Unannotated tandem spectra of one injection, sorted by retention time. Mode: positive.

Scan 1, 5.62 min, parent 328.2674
mz,intensity
326.2490,100
328.2677,95
159.0665,38
160.0691,26
184.0729,22
172.0738,21
185.0847,20
173.0794,16
168.0787,10
198.0913,8

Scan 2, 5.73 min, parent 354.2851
mz,intensity
172.0723,100
352.2629,61
232.2088,49
198.0906,48
296.3033,42
159.0659,40
160.0667,39
173.0788,37
186.0905,36
240.1334,36

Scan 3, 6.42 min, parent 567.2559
mz,intensity
294.0638,100
369.3517,42
368.3555,23
295.0674,22
311.3019,18
549.0685,14
265.2556,13
339.2544,10
341.2297,10
247.2438,9

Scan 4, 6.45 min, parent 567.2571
mz,intensity
294.0616,100
368.3568,27
567.2495,23
311.2985,14
369.3552,13
265.2548,12
95.0865,12
247.2462,11
191.1816,11
295.0690,8

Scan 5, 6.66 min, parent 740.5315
mz,intensity
164.0087,100
600.5123,21
286.1705,16
599.4822,11
123.1174,11
697.4639,10
137.1384,9
120.9627,9
495.2651,9
109.0854,8

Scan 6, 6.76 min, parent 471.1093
mz,intensity
172.1170,100
368.3481,65
116.0509,43
328.3202,22
311.2964,18
102.0936,14
369.3487,11
173.1132,10
85.0667,9
329.3304,9

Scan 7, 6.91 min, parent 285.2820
mz,intensity
186.0549,100
268.1707,46
175.0691,44
202.0876,36
201.0875,24
173.0879,22
255.1082,22
147.0761,21
188.0836,21
114.9613,19

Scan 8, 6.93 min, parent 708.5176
mz,intensity
495.2639,100
551.3312,79
607.3910,69
439.2065,55
663.4545,34
496.2692,29
552.3347,29
608.3979,28
440.2003,24
664.4470,16

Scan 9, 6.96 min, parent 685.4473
mz,intensity
685.4387,100
643.2902,11
644.2956,5
645.3069,1
496.2601,1
553.3312,1
441.1930,1
495.2530,1
679.6220,1
609.4017,1

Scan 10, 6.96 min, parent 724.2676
mz,intensity
685.4374,100
686.4395,25
683.2338,23
685.2355,9
684.2407,8
551.3323,6

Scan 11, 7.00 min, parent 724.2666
mz,intensity
685.4322,100
686.4366,23
683.2314,17
495.2639,7

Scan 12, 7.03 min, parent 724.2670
mz,intensity
685.4368,100
686.4399,23
683.2297,12
685.2272,8
495.2649,5

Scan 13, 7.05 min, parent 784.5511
mz,intensity
122.0960,100
123.0969,20
607.3915,15
685.4415,8
345.9315,7
124.0928,6
540.4238,6
184.0744,6
497.2671,5
411.1413,5

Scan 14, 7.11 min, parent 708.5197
mz,intensity
607.3906,100
495.2675,60
551.3274,57
496.2690,41
439.2021,35
663.4530,29
608.3956,20
552.3298,14
664.4507,12
383.1371,12

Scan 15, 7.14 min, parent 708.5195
mz,intensity
495.2643,100
607.3917,97
551.3302,50
663.4551,39
439.1962,38
552.3358,32
496.2732,25
608.3956,24
383.1336,22
664.4532,16

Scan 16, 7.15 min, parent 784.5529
mz,intensity
122.0967,100
124.0893,17
607.3886,15
495.2677,12
123.1011,11
663.4532,6
269.2568,5
496.2732,5
439.2203,5
440.2018,5

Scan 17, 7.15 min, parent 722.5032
mz,intensity
685.4361,100
495.2618,31
551.3310,17
439.2018,15
607.3836,11
608.3989,9
686.4410,9
552.3348,9
383.1420,7
663.4515,7

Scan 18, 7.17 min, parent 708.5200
mz,intensity
495.2708,100
607.3930,81
551.3282,77
663.4596,59
439.2046,58
552.3326,28
383.1382,28
440.2013,22
496.2779,22
664.4584,18

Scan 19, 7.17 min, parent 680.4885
mz,intensity
551.3303,100
495.2637,94
439.1999,70
607.3912,66
552.3299,37
608.3923,36
496.2655,26
663.4653,23
664.4573,14
440.2072,12

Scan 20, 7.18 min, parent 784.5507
mz,intensity
122.0975,100
124.0892,19
123.0975,11
495.2640,7
607.3941,5
118.0852,5
551.3176,5
781.5032,5
439.2142,4

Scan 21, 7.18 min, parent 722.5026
mz,intensity
685.4353,100
551.3257,32
495.2679,28
607.3898,16
686.4296,16
496.2725,15
439.2090,12
664.4537,10
383.1411,9
663.4620,7

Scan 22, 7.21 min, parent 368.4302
mz,intensity
368.4268,100
183.5388,9

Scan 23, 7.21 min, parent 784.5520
mz,intensity
122.0968,100
123.0957,19
607.3715,18
124.0883,11
495.2574,9
210.9610,5
664.4348,5

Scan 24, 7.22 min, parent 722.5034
mz,intensity
685.4336,100
495.2664,53
607.3804,28
551.3237,28
439.2069,23
608.3915,16
686.4378,13
496.2530,9
664.4449,9
663.4568,8

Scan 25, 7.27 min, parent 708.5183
mz,intensity
495.2714,100
607.3967,52
551.3367,49
439.2022,40
663.4595,32
608.3995,28
496.2832,23
383.1434,19
552.3320,15
609.3952,13

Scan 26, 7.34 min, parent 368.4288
mz,intensity
284.2942,100
83.0852,17
170.1898,13
200.1777,13
285.2990,13
366.3738,12
171.1057,9

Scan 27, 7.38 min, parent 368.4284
mz,intensity
368.4267,100
284.3010,21
188.7842,9
366.3738,6
268.9970,6
285.2949,5

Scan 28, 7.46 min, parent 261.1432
mz,intensity
175.0629,100
146.0603,35
202.0946,27
258.1510,22
159.0687,19
160.0672,18
188.0658,17
259.1557,16
186.0867,15
204.0930,15

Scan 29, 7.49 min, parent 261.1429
mz,intensity
175.0607,100
147.0679,39
146.0702,36
97.0354,24
188.0827,20
189.0718,17
233.1715,17
176.0641,14
246.1067,14

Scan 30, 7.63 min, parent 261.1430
mz,intensity
175.0594,100
176.0658,41
188.0697,26
146.0644,16
159.0619,15
189.0715,13
230.1925,12
116.1117,12
147.0676,12
233.1127,12

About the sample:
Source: Pseudomonas aeruginosa
MS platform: microTOF LC
Sample: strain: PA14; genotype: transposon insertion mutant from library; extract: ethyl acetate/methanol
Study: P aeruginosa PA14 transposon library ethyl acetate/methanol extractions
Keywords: proteomics
Repository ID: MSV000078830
